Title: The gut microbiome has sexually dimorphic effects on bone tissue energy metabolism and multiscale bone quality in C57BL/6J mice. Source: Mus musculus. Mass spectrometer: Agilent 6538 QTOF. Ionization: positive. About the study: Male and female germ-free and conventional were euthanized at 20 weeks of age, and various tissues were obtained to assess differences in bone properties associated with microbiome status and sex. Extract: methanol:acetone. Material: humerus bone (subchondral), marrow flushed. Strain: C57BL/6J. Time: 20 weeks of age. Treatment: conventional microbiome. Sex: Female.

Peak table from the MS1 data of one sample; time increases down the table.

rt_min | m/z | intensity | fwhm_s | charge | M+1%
15.17 | 110.974 | 1.4e3 | 63 | - | -
15.19 | 166.128 | 1.2e3 | 18 | - | -
15.19 | 1521.960 | 1.1e3 | 22 | - | -
15.21 | 204.884 | 1.6e3 | 84 | - | -
15.21 | 102.127 | 1.6e3 | 15 | - | -
15.21 | 158.959 | 1.2e3 | 8 | - | -
15.21 | 102.940 | 1.2e3 | 11 | - | -
15.24 | 217.103 | 4.0e3 | 23 | - | -
15.24 | 126.124 | 1.6e3 | 8 | - | -
15.24 | 126.965 | 1.4e3 | 11 | - | -
15.24 | 111.943 | 1.3e3 | 11 | - | -
15.26 | 120.964 | 2.6e3 | 44 | - | -
15.28 | 285.271 | 1.9e3 | 27 | - | -
15.28 | 237.869 | 1.1e3 | 30 | - | -
15.30 | 141.957 | 2.1e3 | 18 | - | -
15.30 | 239.234 | 1.2e3 | 15 | - | -
15.33 | 137.106 | 2.5e3 | 80 | - | -
15.33 | 270.912 | 1.3e3 | 19 | - | -
15.33 | 176.986 | 9.6e2 | 14 | - | -
15.35 | 285.276 | 2.2e3 | 23 | - | -
15.35 | 134.093 | 1.5e3 | 50 | - | -
15.35 | 215.124 | 1.3e3 | 10 | - | -
15.35 | 100.074 | 1.1e3 | 14 | - | -
15.35 | 324.886 | 1.1e3 | 16 | - | -
15.37 | 150.123 | 2.6e3 | 53 | - | -
15.37 | 140.915 | 1.7e3 | 41 | - | -
15.37 | 132.099 | 1.3e3 | 27 | - | -
15.42 | 212.140 | 1.2e3 | 14 | - | -
15.42 | 289.155 | 1.0e3 | 14 | - | -
15.44 | 158.976 | 1.8e3 | 20 | - | -
15.44 | 214.136 | 1.4e3 | 34 | - | -
15.44 | 282.897 | 1.1e3 | 25 | - | -
15.46 | 114.951 | 2.1e3 | 60 | - | -
15.46 | 152.901 | 1.4e3 | 53 | - | -
15.46 | 139.002 | 1.4e3 | 57 | - | -
15.46 | 305.154 | 1.3e3 | 12 | - | -
15.49 | 217.097 | 4.2e3 | 25 | - | -
15.49 | 141.953 | 2.8e3 | 33 | - | -
15.49 | 126.961 | 1.5e3 | 10 | - | -
15.49 | 243.936 | 1.2e3 | 46 | - | -
